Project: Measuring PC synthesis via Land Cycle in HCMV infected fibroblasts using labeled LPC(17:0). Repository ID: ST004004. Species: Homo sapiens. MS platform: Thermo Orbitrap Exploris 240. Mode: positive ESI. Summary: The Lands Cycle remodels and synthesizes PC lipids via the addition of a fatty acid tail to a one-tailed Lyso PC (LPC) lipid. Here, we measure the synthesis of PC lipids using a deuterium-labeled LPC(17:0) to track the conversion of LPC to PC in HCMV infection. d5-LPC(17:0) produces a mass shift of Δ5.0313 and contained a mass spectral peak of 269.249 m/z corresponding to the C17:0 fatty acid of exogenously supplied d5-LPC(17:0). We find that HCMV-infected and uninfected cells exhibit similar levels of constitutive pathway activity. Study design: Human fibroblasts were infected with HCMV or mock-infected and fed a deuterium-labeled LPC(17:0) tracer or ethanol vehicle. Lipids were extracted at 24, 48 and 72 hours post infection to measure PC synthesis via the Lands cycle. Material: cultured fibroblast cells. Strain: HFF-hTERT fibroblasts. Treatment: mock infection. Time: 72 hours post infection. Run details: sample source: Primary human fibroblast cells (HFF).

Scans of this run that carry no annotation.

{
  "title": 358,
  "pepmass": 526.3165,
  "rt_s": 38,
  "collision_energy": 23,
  "mz_values": [77.0708,118.0814,232.9757,345.3394,350.9436,397.3698],
  "intensity_values": [100,85,88,77,78,91]
}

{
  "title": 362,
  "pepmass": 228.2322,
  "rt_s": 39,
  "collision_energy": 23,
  "mz_values": [68.9501,183.2249,188.8558,201.1651,228.2322],
  "intensity_values": [14,19,19,16,100]
}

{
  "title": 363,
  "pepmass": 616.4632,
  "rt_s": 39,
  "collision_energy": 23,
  "mz_values": [126.0479,139.9420,172.9710,233.2146,274.2874,383.4489,434.1705],
  "intensity_values": [80,100,73,79,85,99,82]
}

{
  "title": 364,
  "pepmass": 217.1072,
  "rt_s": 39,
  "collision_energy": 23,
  "mz_values": [51.0288,63.0667,67.0361,148.1779,164.9366,177.9198,178.2055,217.1067],
  "intensity_values": [18,19,17,21,19,20,18,100]
}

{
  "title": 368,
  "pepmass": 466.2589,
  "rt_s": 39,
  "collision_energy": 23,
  "mz_values": [56.0071,62.0180,65.0244,123.1491,235.7564,367.0310],
  "intensity_values": [94,85,100,90,79,88]
}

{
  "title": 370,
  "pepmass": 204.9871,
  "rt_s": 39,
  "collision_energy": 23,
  "mz_values": [47.9254,88.9780,153.1302,204.9869],
  "intensity_values": [10,20,13,100]
}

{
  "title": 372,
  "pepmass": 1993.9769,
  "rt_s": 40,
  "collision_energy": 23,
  "mz_values": [173.7356,181.8821,267.5679,425.4235,772.8812,787.8288,1016.3868,1119.1986],
  "intensity_values": [97,100,92,88,100,97,88,91]
}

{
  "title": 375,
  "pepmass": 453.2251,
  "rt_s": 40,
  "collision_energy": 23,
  "mz_values": [68.9632,131.1408,232.1898,340.0457,453.2244],
  "intensity_values": [35,34,35,33,100]
}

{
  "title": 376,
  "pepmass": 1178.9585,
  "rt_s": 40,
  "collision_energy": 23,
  "mz_values": [160.1106,189.0975,227.9592,288.2615,535.6812,655.8959,741.6157],
  "intensity_values": [74,72,85,77,100,90,93]
}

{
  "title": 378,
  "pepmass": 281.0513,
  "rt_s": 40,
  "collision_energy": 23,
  "mz_values": [90.9696,98.0339,203.9838,281.0511],
  "intensity_values": [65,73,67,100]
}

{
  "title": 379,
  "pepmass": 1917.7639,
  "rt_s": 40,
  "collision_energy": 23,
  "mz_values": [155.9736,161.4656,311.7688,411.5781,421.2866,453.7742,607.8165,610.3112,618.6544,633.0834,691.1521,956.4744,978.9171,1567.2988],
  "intensity_values": [74,90,78,84,87,80,81,81,77,82,84,79,75,100]
}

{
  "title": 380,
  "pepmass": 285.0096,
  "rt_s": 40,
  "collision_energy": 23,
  "mz_values": [71.9926,107.1408],
  "intensity_values": [95,100]
}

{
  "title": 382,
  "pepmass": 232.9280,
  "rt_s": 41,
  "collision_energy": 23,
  "mz_values": [60.0087,88.1137],
  "intensity_values": [94,100]
}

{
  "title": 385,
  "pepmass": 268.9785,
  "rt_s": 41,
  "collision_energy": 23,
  "mz_values": [50.2905,52.0097,54.3760,79.4167,92.6856,100.2972,115.4629,145.4395,182.2567,218.0679],
  "intensity_values": [90,87,81,97,100,80,97,90,91,91]
}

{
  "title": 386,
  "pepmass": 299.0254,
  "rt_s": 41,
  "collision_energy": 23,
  "mz_values": [56.9351,78.0204,79.9033,81.9382,92.1074,123.9733,134.1193,182.8057,209.2368,230.9274,255.1586,273.8571],
  "intensity_values": [81,78,82,86,78,90,80,82,100,88,77,91]
}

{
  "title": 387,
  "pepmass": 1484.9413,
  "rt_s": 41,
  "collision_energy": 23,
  "mz_values": [151.1930,370.1274,443.3043,527.0288,591.7313],
  "intensity_values": [92,87,90,91,100]
}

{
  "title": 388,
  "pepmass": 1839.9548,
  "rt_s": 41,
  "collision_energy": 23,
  "mz_values": [167.9890,191.0960,231.7431,416.8091,648.3336,819.5692,1179.1624],
  "intensity_values": [88,77,79,100,84,89,78]
}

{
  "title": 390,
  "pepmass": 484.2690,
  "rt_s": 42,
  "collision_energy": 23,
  "mz_values": [64.0293,65.0914,260.8332,265.3055,295.7500,328.3346,332.0911,435.8582,484.2749],
  "intensity_values": [32,39,35,33,30,37,33,33,100]
}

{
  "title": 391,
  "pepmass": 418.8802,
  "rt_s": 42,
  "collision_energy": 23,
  "mz_values": [64.0946,116.9369,124.0680,143.0889,186.8020],
  "intensity_values": [100,93,83,89,95]
}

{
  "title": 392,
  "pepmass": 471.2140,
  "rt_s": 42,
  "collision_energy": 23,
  "mz_values": [67.0689,109.0787,137.1710,288.8293,424.1566,471.2145],
  "intensity_values": [31,34,27,29,30,100]
}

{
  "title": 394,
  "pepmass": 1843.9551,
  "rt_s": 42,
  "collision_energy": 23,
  "mz_values": [155.5321,244.9089,250.1355,431.9088,559.9557,565.6776,689.4518,890.3427,1103.9591,1433.3676,1556.4469],
  "intensity_values": [76,77,83,75,77,80,88,98,90,100,83]
}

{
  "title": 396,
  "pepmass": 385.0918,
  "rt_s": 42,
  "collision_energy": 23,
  "mz_values": [104.9818,161.0244,174.9486,212.2393,276.8978,300.7377,315.8304,385.0915],
  "intensity_values": [18,15,16,15,19,15,15,100]
}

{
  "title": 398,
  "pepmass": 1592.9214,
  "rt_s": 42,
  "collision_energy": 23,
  "mz_values": [160.5799,171.2020,180.5086,198.3963,200.4951,335.7541,347.4198,359.8694,364.3853,414.5541,604.2854,680.2948,756.9868,801.0095,1539.3723],
  "intensity_values": [78,74,87,74,72,89,100,80,80,82,79,80,84,79,85]
}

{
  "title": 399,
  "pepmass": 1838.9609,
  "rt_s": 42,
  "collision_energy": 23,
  "mz_values": [195.6774,251.8364,1036.0424,1051.8546,1299.4431,1429.2743],
  "intensity_values": [79,77,100,85,89,96]
}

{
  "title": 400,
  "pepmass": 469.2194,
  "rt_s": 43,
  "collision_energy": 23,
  "mz_values": [109.8497,203.0856,232.8337,232.8499,283.6892,428.4823,452.1298,469.2192],
  "intensity_values": [20,100,23,20,19,22,21,84]
}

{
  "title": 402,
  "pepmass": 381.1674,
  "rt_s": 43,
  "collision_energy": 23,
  "mz_values": [70.0644,97.0056,143.1576,213.7560,221.1012,243.7362,381.1671],
  "intensity_values": [7,8,9,8,8,9,100]
}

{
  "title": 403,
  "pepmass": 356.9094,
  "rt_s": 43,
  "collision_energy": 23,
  "mz_values": [73.0467,91.0573,226.0358,287.0067,308.2985,335.9724,350.0328],
  "intensity_values": [47,56,45,100,40,44,45]
}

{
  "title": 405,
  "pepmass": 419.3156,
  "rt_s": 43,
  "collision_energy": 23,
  "mz_values": [57.6624,62.1684,67.0382,78.7827,82.4851,94.4628,205.5301,226.2937,249.0149,272.6218,337.7718],
  "intensity_values": [78,83,89,77,81,87,69,76,73,100,77]
}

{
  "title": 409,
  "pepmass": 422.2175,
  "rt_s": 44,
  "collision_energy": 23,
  "mz_values": [52.0541,76.9562,93.8779,101.8888,136.9191,179.0358,203.0854,329.0677],
  "intensity_values": [21,23,21,22,26,23,100,22]
}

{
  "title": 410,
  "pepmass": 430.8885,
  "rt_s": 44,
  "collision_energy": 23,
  "mz_values": [105.9221,160.8885,251.8680,306.2707,347.6744,356.9964,360.0302,361.0265],
  "intensity_values": [34,34,32,30,34,31,68,100]
}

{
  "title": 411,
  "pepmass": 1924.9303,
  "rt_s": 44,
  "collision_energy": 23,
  "mz_values": [166.3798,190.1751,201.4367,232.2448,259.5351,866.2750,1401.3956],
  "intensity_values": [91,91,90,90,84,93,100]
}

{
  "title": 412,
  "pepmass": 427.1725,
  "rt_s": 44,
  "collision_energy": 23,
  "mz_values": [57.0098,154.0833,196.1896,269.9839,326.0141,427.1738],
  "intensity_values": [19,17,23,20,22,100]
}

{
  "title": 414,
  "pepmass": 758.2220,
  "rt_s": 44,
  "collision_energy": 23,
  "mz_values": [80.9478,130.1003,149.0457,167.0557,221.0846,225.0434,239.0950,281.0510,295.1032,299.0416,299.0618,339.0936,341.0176,355.0696,359.0294,415.0363,429.0886,503.1073],
  "intensity_values": [8,5,5,13,17,14,22,37,6,3,100,6,14,37,39,44,67,64]
}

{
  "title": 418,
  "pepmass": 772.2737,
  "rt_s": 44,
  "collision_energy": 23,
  "mz_values": [102.3362,149.9176,178.3710,192.7258,230.2723,267.3866,295.1037],
  "intensity_values": [98,89,85,83,94,100,97]
}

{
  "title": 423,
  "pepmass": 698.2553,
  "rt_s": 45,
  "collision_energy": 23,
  "mz_values": [176.1212,239.0947,295.1041,295.7044,369.1221],
  "intensity_values": [59,100,94,57,95]
}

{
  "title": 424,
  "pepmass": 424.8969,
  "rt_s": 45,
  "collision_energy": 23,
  "mz_values": [94.0792,205.9109,259.7780,292.1263,352.0160],
  "intensity_values": [83,87,100,84,96]
}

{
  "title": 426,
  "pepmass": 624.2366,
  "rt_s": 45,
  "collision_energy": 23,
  "mz_values": [80.9642,168.9497,232.1436,301.2304,369.1218,462.9531],
  "intensity_values": [80,100,77,79,97,80]
}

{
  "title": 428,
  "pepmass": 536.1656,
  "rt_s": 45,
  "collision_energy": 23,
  "mz_values": [63.0465,281.0507,299.0622,359.0291,415.0372],
  "intensity_values": [29,45,100,42,69]
}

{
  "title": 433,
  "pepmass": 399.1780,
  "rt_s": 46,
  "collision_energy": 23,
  "mz_values": [69.8806,70.9353,73.9899,88.9780,307.9600,399.1777],
  "intensity_values": [2,2,3,3,3,100]
}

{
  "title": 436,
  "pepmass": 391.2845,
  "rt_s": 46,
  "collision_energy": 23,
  "mz_values": [64.8860,178.8247,189.0274,341.0911],
  "intensity_values": [100,80,83,84]
}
